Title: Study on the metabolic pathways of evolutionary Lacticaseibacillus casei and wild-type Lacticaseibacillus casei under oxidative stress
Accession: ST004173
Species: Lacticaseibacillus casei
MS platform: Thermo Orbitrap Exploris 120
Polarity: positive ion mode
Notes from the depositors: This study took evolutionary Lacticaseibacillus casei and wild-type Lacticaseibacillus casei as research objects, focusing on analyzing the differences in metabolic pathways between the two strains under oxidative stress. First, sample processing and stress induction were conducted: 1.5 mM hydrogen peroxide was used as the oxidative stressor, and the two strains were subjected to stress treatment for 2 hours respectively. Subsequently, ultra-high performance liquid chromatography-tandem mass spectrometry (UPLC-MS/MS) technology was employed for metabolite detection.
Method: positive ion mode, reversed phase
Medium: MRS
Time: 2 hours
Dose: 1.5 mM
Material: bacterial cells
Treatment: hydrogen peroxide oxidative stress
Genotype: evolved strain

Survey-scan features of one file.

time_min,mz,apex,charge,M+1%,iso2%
2.88,486.2395,2.0e6,3,116,-
2.89,179.1286,6.4e6,2,21,-
2.89,300.6713,6.0e6,2,36,-
2.89,317.1823,5.4e6,1,14,-
2.89,290.1713,2.7e6,-,-,-
2.89,299.6817,2.4e6,-,-,-
2.89,212.1213,2.0e6,-,-,-
2.89,612.2996,1.1e7,1,36,8
2.89,465.2385,8.8e6,2,51,-
2.89,437.2150,5.1e6,1,24,-
2.89,618.7975,4.0e6,2,68,-
2.89,569.7599,2.9e6,-,-,-
2.89,262.1530,2.9e6,3,32,-
2.89,537.2793,2.1e6,-,-,-
2.90,458.2250,1.1e7,1,22,-
2.90,261.1447,8.2e6,-,-,-
2.90,288.1920,4.4e6,-,-,-
2.90,432.2091,4.3e6,-,-,-
2.90,405.2118,3.1e6,2,54,-
2.90,385.1786,2.8e6,-,-,-
2.90,534.2409,2.6e6,-,-,-
2.90,290.1607,2.4e6,-,-,-
2.90,486.2586,2.3e6,-,-,-
2.90,540.2800,2.1e6,-,-,-
2.90,221.6423,2.1e6,-,-,-
2.90,705.3398,2.0e6,2,55,-
2.90,504.2492,1.3e7,2,46,-
2.90,499.2152,7.4e6,1,22,-
2.90,243.1341,4.3e6,-,-,-
2.90,639.3111,3.5e6,1,32,-
2.90,74.0601,2.1e6,-,-,-
2.90,487.2531,5.9e6,1,28,-
2.90,304.1506,5.5e6,1,17,-
2.90,584.3042,5.4e6,1,34,-
2.90,489.2254,4.4e6,-,-,-
2.90,463.2467,4.1e6,2,45,-
2.90,459.2457,3.4e6,-,-,-
2.90,479.5799,3.3e6,-,-,-
2.90,244.1294,2.6e6,-,-,-
2.90,855.8741,1.9e6,2,124,-
2.91,408.1988,4.7e6,2,39,-
2.91,584.3398,4.1e6,1,34,-
2.91,442.1929,3.3e6,2,34,-
2.91,234.1343,2.9e6,-,-,-
2.91,515.2465,2.6e6,-,-,-
2.91,409.9658,1.9e6,-,-,-
2.91,434.7119,1.9e6,-,-,-
2.91,472.2275,1.3e7,2,52,-
2.91,526.2628,8.6e6,1,29,-
2.91,343.1978,8.3e6,1,18,-
2.91,629.7998,7.6e6,1,23,-
2.91,582.2894,6.6e6,1,36,-
2.91,662.8163,5.6e6,2,57,-
2.91,286.1763,5.0e6,-,-,-
2.91,570.2891,4.6e6,1,28,-
2.91,571.6120,3.5e6,3,95,-
2.91,348.1775,3.4e6,2,35,-
2.91,628.7927,2.7e6,-,-,-
2.91,626.7812,2.6e6,-,-,-
2.91,636.3151,2.0e6,2,42,-
2.91,436.2170,2.0e6,-,-,-
2.92,654.3025,1.3e7,2,59,-
2.92,674.8294,7.2e6,2,71,-
2.92,276.1557,7.0e6,2,17,-
2.92,724.4110,4.9e6,1,40,-
2.92,730.3572,4.1e6,2,75,-
2.92,453.5547,3.4e6,3,74,-
2.92,388.2192,3.2e6,-,-,-
2.92,329.1822,2.7e6,-,-,-
2.92,911.3923,2.2e6,1,55,-
2.92,772.3113,2.1e6,1,46,-
2.92,346.1990,2.0e6,-,-,-
2.92,505.7310,1.3e7,2,54,-
2.92,487.2379,7.0e6,3,98,-
2.92,456.2005,6.8e6,2,58,-
2.92,526.2424,6.0e6,2,62,-
2.92,323.6709,4.9e6,2,37,-
2.92,379.6935,1.9e6,-,-,-
2.93,652.6386,1.1e7,3,88,-
2.93,489.7303,1.0e7,2,50,-
2.93,489.9813,7.8e6,2,37,-
2.93,573.9490,3.3e6,3,97,-
2.93,697.3146,2.9e6,-,-,-
2.93,465.7297,2.3e6,2,48,-
2.93,747.8591,2.3e6,2,89,-
2.93,105.0700,2.3e6,-,-,-
2.93,480.7231,2.1e6,2,40,-
2.93,219.1342,8.9e6,-,-,-
2.93,291.6661,8.4e6,2,28,-
2.93,334.1611,6.0e6,-,-,-
2.93,180.1364,5.9e6,2,15,-
2.93,228.1344,5.9e6,-,-,-
2.93,332.1820,5.2e6,-,-,-
2.93,312.1920,4.8e6,-,-,-
2.93,867.3852,4.8e6,1,48,-
2.93,267.6373,4.4e6,-,-,-
2.93,754.3371,4.2e6,1,51,-
2.93,563.2833,3.6e6,2,51,-
2.93,122.0965,3.5e6,-,-,-
2.93,315.1483,3.1e6,2,33,-
2.93,359.2657,2.6e6,-,-,-
2.93,572.2666,2.5e6,-,-,-
2.93,211.1078,2.2e6,-,-,-
2.94,434.1961,1.4e7,2,45,-
2.94,438.7385,6.3e6,2,41,-
2.94,321.1846,2.6e6,-,-,-
2.94,377.6720,2.5e6,-,-,-
2.94,286.1401,2.0e6,-,-,-
2.94,471.9042,1.9e6,-,-,-
2.94,306.6533,7.7e6,2,28,-
2.94,332.2183,6.2e6,-,-,-
2.94,423.2096,5.9e6,2,47,-
2.94,411.7275,5.6e6,-,-,-
2.94,522.2666,4.7e6,3,71,-
2.94,495.2571,4.4e6,1,25,-
2.94,344.6614,2.8e6,2,32,-
2.94,457.2412,2.5e6,-,-,-
2.94,74.0927,2.4e6,-,-,-
2.94,561.2899,2.3e6,2,60,-
2.95,412.2255,9.0e6,2,38,-
2.95,499.2878,7.1e6,1,24,-
2.95,373.2086,4.6e6,-,-,-
2.95,564.7680,4.6e6,2,59,-
2.95,703.8379,4.5e6,2,55,-
2.95,391.2200,4.2e6,2,32,-
2.95,597.7915,4.2e6,2,70,-
2.95,568.6170,3.6e6,3,101,-
2.95,712.3263,2.5e6,-,-,-
2.95,306.6772,1.3e7,2,36,-
2.95,632.3170,5.3e6,2,42,-
2.95,519.2415,4.7e6,-,-,-
2.95,632.0659,4.0e6,2,108,-
2.95,487.2532,4.0e6,-,-,-
2.95,593.7764,3.9e6,2,52,-
2.95,466.5726,3.8e6,3,57,-
2.95,221.6241,3.4e6,-,-,-
2.95,215.1391,3.3e6,-,-,-
2.95,460.7149,3.2e6,2,31,-
2.95,493.9802,2.6e6,-,-,-
2.95,842.4189,2.4e6,3,111,-
2.95,511.2369,2.4e6,-,-,-
2.95,371.1993,2.3e6,-,-,-
2.95,204.1364,2.3e6,-,-,-
2.95,335.1878,2.3e6,-,-,-
2.96,769.8577,3.9e6,2,90,-
2.96,622.8072,3.6e6,2,51,-
2.96,300.6709,2.7e6,-,-,-
2.96,463.2205,2.3e6,-,-,-
2.96,306.1451,2.1e6,-,-,-
2.96,915.4257,2.1e6,2,87,-
2.96,454.2664,1.9e6,-,-,-
2.96,405.6853,1.5e7,2,44,-
2.96,810.3635,6.5e6,1,46,-
2.96,714.3428,3.9e6,-,-,-
2.96,336.1899,3.2e6,-,-,-
2.96,657.9705,3.2e6,3,82,-
2.96,510.1835,2.8e6,-,-,-
2.96,620.6871,1.9e6,2,49,-
2.97,514.2438,6.2e6,2,57,-
2.97,302.1710,5.7e6,-,-,-
2.97,399.1932,5.1e6,-,-,-
2.97,367.1614,3.2e6,-,-,-
2.97,493.7294,2.9e6,2,56,-
2.97,380.1946,2.3e6,-,-,-
2.97,575.2675,2.3e6,-,-,-
2.97,385.2203,2.2e6,-,-,-
2.97,389.2036,2.0e6,-,-,-
2.97,519.2293,1.3e7,1,22,-
2.97,679.3533,6.8e6,1,31,-
2.97,626.3151,6.5e6,1,39,-
2.97,86.0965,3.0e6,-,-,-
2.97,516.7652,2.2e6,2,49,-
2.97,464.1974,2.1e6,2,44,-
2.97,271.1766,1.1e7,2,29,-
2.97,524.7811,8.7e6,2,53,-
2.97,767.3702,4.2e6,1,41,-
2.97,683.3384,2.7e6,1,29,-
2.97,497.2731,2.6e6,-,-,-
2.97,578.2489,2.2e6,-,-,-
2.97,835.3973,1.9e6,-,-,-
2.98,290.1712,5.6e6,-,-,-
2.98,375.1876,3.9e6,-,-,-
2.98,599.7956,3.6e6,-,-,-
2.98,546.2604,3.3e6,-,-,-
2.98,418.2015,3.3e6,2,55,-
2.98,205.1260,2.2e6,-,-,-
2.98,531.9381,2.0e6,3,139,-
2.98,585.7828,1.4e7,2,68,-
2.98,332.2183,1.1e7,1,15,-
2.98,588.2998,7.7e6,1,26,-
2.98,610.7856,3.4e6,2,66,-
2.98,300.2018,3.3e6,-,-,-
2.98,266.1605,3.1e6,-,-,-
2.98,330.1657,3.0e6,-,-,-
2.98,528.2791,2.5e6,-,-,-
2.98,654.8134,2.4e6,2,113,-
2.98,530.5982,2.0e6,3,110,-
2.99,744.6902,1.1e7,3,118,-
2.99,339.6642,8.0e6,2,33,-
2.99,401.2033,6.0e6,1,20,-
2.99,511.7729,5.1e6,2,58,-
2.99,600.6041,3.5e6,3,82,-
2.99,368.1751,3.0e6,2,39,-
2.99,630.2725,2.1e6,-,-,-
2.99,244.6575,2.0e6,-,-,-
2.99,276.1555,1.3e7,1,14,-
2.99,519.2418,9.9e6,1,20,-
2.99,634.3225,5.3e6,2,78,-
2.99,448.1833,3.2e6,-,-,-
2.99,315.1818,2.8e6,-,-,-
2.99,641.8062,2.7e6,2,68,-
2.99,922.4282,2.4e6,1,53,-
2.99,456.2315,2.4e6,2,56,-
2.99,572.2673,2.4e6,-,-,-
2.99,487.2319,2.3e6,2,70,-
2.99,298.6796,2.3e6,-,-,-
2.99,833.3721,2.0e6,2,93,-
2.99,564.2783,2.0e6,-,-,-
3.00,461.7172,9.3e6,2,49,-
3.00,611.6266,6.2e6,3,91,-
3.00,213.1234,5.7e6,-,-,-
3.00,360.2131,5.5e6,-,-,-
3.00,250.1368,4.6e6,2,35,-
3.00,440.2354,4.5e6,2,58,-
3.00,710.3484,4.1e6,1,40,-
3.00,511.7491,2.8e6,2,64,-
3.00,320.1819,2.5e6,-,-,-
3.00,387.1692,2.4e6,-,-,-
3.00,265.1709,2.0e6,-,-,-
3.00,775.3668,1.4e7,2,80,-
3.00,338.1456,6.0e6,2,29,-
3.00,712.3636,5.1e6,1,28,-
3.00,485.3588,5.0e6,1,31,-
3.00,756.3533,4.1e6,-,-,-
3.00,497.7327,3.3e6,2,43,-
3.00,308.1709,3.1e6,2,39,-
3.00,266.1485,2.2e6,-,-,-
3.01,549.2463,1.2e7,3,75,-
3.01,728.8374,6.8e6,2,74,-
3.01,399.2355,3.9e6,-,-,-
3.01,371.2290,3.8e6,-,-,-
3.01,219.1290,3.1e6,-,-,-
3.01,281.1558,2.7e6,2,37,-
3.01,440.2518,2.5e6,-,-,-
3.01,249.6736,2.5e6,-,-,-
3.01,684.3066,2.2e6,2,69,-
3.01,299.6999,2.2e6,-,-,-
3.01,950.9440,1.2e7,2,101,-
3.01,661.8253,3.4e6,2,65,-
3.01,378.5335,3.2e6,3,93,-
3.01,438.2449,3.2e6,-,-,-
3.01,267.4815,2.9e6,3,48,-
3.01,798.8594,2.7e6,2,89,-
3.01,823.3639,2.7e6,2,84,-
3.01,538.2867,2.3e6,2,84,-
3.01,596.3066,2.1e6,-,-,-
3.01,906.4331,2.1e6,1,53,-
3.01,671.9821,1.9e6,3,129,-
3.02,363.7115,8.1e6,2,43,-
3.02,453.7197,6.7e6,2,53,-
3.02,433.5487,3.8e6,3,72,-
3.02,649.8200,3.2e6,2,65,-
3.02,800.3808,3.1e6,1,42,-
3.02,484.7439,2.5e6,2,63,-
3.02,650.9777,2.1e6,3,120,-
3.02,414.2037,2.1e6,-,-,-
3.02,469.7147,1.2e7,2,51,-
3.02,736.3643,9.6e6,1,35,12
3.02,634.2947,8.6e6,3,123,-
3.02,302.1441,8.0e6,2,29,-
3.02,368.6856,5.1e6,2,44,-
3.02,390.6926,4.3e6,2,58,-
3.02,302.2076,3.8e6,-,-,-
3.02,593.7803,3.8e6,2,67,-
3.02,938.4219,2.9e6,1,52,-
3.02,540.2839,2.3e6,-,-,-
3.02,315.6948,2.2e6,-,-,-
3.02,570.2904,2.1e6,-,-,-
3.03,478.2505,4.6e6,2,53,-
3.03,811.3966,2.8e6,1,48,-
3.03,324.1631,2.7e6,-,-,-
3.03,720.8412,2.4e6,2,74,-
3.03,686.8351,2.3e6,2,63,-
3.03,285.1348,1.5e7,1,22,-
3.03,304.1770,1.3e7,1,15,-
3.03,603.2815,1.2e7,1,28,11
3.03,650.2880,5.8e6,1,24,-
3.03,448.2024,4.7e6,2,43,-
3.03,456.2816,3.9e6,1,29,-
3.03,233.1444,3.7e6,2,28,-
3.03,756.8473,2.6e6,2,111,-
3.03,539.7436,2.5e6,2,61,-
3.03,473.2268,2.4e6,-,-,-
3.03,568.9407,2.3e6,3,89,-
3.04,783.4367,7.7e6,1,39,-
3.04,242.1864,6.2e6,-,-,-
3.04,304.1507,5.6e6,-,-,-
3.04,435.2282,3.7e6,2,66,-
3.04,617.2779,3.1e6,2,50,-
3.04,359.2293,2.9e6,-,-,-
3.04,357.1955,2.2e6,-,-,-
3.04,618.3255,1.4e7,1,35,-
3.04,618.7791,7.4e6,2,66,-
3.04,655.3238,5.3e6,2,84,-
3.04,753.8456,5.1e6,2,105,-
3.04,420.7327,4.5e6,2,48,-
3.04,631.3189,4.2e6,2,74,-
3.04,508.2573,3.9e6,2,31,-
3.04,424.1714,3.8e6,-,-,-
3.04,759.3702,3.6e6,3,99,-
3.04,387.2244,3.6e6,-,-,-
3.04,277.1183,3.3e6,-,-,-
3.04,205.0972,2.7e6,-,-,-
3.04,668.9848,2.5e6,3,193,-
3.04,338.1771,8.1e6,2,30,-
3.04,222.6263,8.0e6,2,20,-
3.04,317.6817,7.1e6,2,34,-
3.04,911.3893,5.8e6,2,103,-
3.04,853.4544,3.8e6,1,60,-
3.04,439.2258,3.5e6,2,47,-
3.04,116.0707,2.8e6,-,-,-
3.04,300.1796,2.6e6,-,-,-
3.04,438.8800,2.5e6,-,-,-
3.04,455.7408,2.3e6,-,-,-
3.04,554.9120,2.2e6,-,-,-
3.05,215.1391,5.4e6,-,-,-
3.05,378.7038,3.5e6,2,50,-
3.05,505.2326,2.6e6,2,64,-
3.05,192.1384,2.1e6,-,-,-
3.05,293.1715,2.0e6,-,-,-
3.05,565.7519,5.6e6,2,54,-
3.05,832.4023,4.9e6,2,74,-
3.05,466.7330,4.4e6,2,56,-
3.05,499.2343,3.4e6,2,44,-
3.05,530.2945,2.7e6,-,-,-
3.05,528.2605,2.3e6,2,56,-
3.05,703.8501,1.9e6,2,79,-
3.06,383.7199,9.5e6,2,42,-
3.06,260.1606,8.7e6,-,-,-
3.06,633.3170,7.3e6,2,60,-
3.06,304.1870,5.6e6,-,-,-
3.06,584.7841,5.3e6,2,37,-
3.06,587.2835,4.7e6,2,52,-
3.06,533.2514,4.3e6,2,53,-
3.06,575.2636,3.6e6,2,39,-
3.06,360.6878,3.5e6,2,54,-
3.06,468.2331,3.4e6,2,52,-
3.06,435.2423,3.4e6,2,44,-
3.06,511.2333,3.3e6,2,48,-
3.06,157.0973,3.3e6,-,-,-
3.06,462.7200,2.8e6,-,-,-
3.06,630.3099,2.3e6,-,-,-
3.06,418.6927,2.1e6,-,-,-
3.06,330.2028,2.1e6,-,-,-
3.06,748.3580,1.9e6,2,70,-
3.06,695.3432,1.4e7,2,65,-
3.06,195.1129,1.1e7,1,11,-
3.06,527.2832,7.7e6,1,30,-
3.06,432.6964,6.7e6,2,43,-
3.06,214.6289,6.3e6,2,17,-
3.06,499.2573,5.5e6,2,59,-
3.06,598.3209,4.3e6,1,29,-
3.06,788.3748,4.2e6,2,83,-
3.06,545.2567,3.1e6,1,40,56
3.06,767.3697,3.0e6,2,69,-
3.06,318.2024,2.7e6,-,-,-
3.06,466.2408,2.3e6,-,-,-
3.06,656.8122,2.3e6,-,-,-
3.06,404.2024,2.2e6,-,-,-
3.06,312.1614,2.1e6,-,-,-
3.06,903.9207,2.1e6,2,67,-
3.06,807.4028,2.0e6,-,-,-
3.06,529.2989,2.0e6,-,-,-
3.07,615.3111,6.7e6,1,31,-
3.07,785.3609,6.4e6,2,83,-
3.07,253.1185,4.0e6,-,-,-
3.07,611.2796,2.7e6,-,-,-
3.07,256.8506,5.1e6,3,37,-
3.07,515.2465,4.7e6,1,28,-
3.07,555.2972,4.1e6,-,-,-
3.07,507.2545,3.8e6,2,72,-
3.07,561.2897,3.4e6,-,-,-
3.07,441.7201,2.8e6,2,40,-
3.07,258.1701,2.8e6,-,-,-
3.07,423.1997,2.7e6,-,-,-
3.07,542.7733,2.6e6,-,-,-
3.07,212.1338,2.4e6,-,-,-
3.07,398.2036,2.1e6,-,-,-
3.07,588.3033,2.1e6,-,-,-
3.08,367.1502,1.2e7,1,18,-
3.08,501.2679,5.8e6,1,24,-
3.08,584.3048,5.7e6,1,31,-
3.08,441.2348,4.0e6,1,24,-
3.08,600.2999,3.7e6,1,30,-
3.08,558.2903,3.6e6,-,-,-
3.08,203.1392,2.9e6,-,-,-
3.08,546.7512,2.7e6,-,-,-
3.08,352.1506,2.7e6,-,-,-
3.08,717.3449,2.4e6,-,-,-
3.08,235.6706,2.4e6,-,-,-
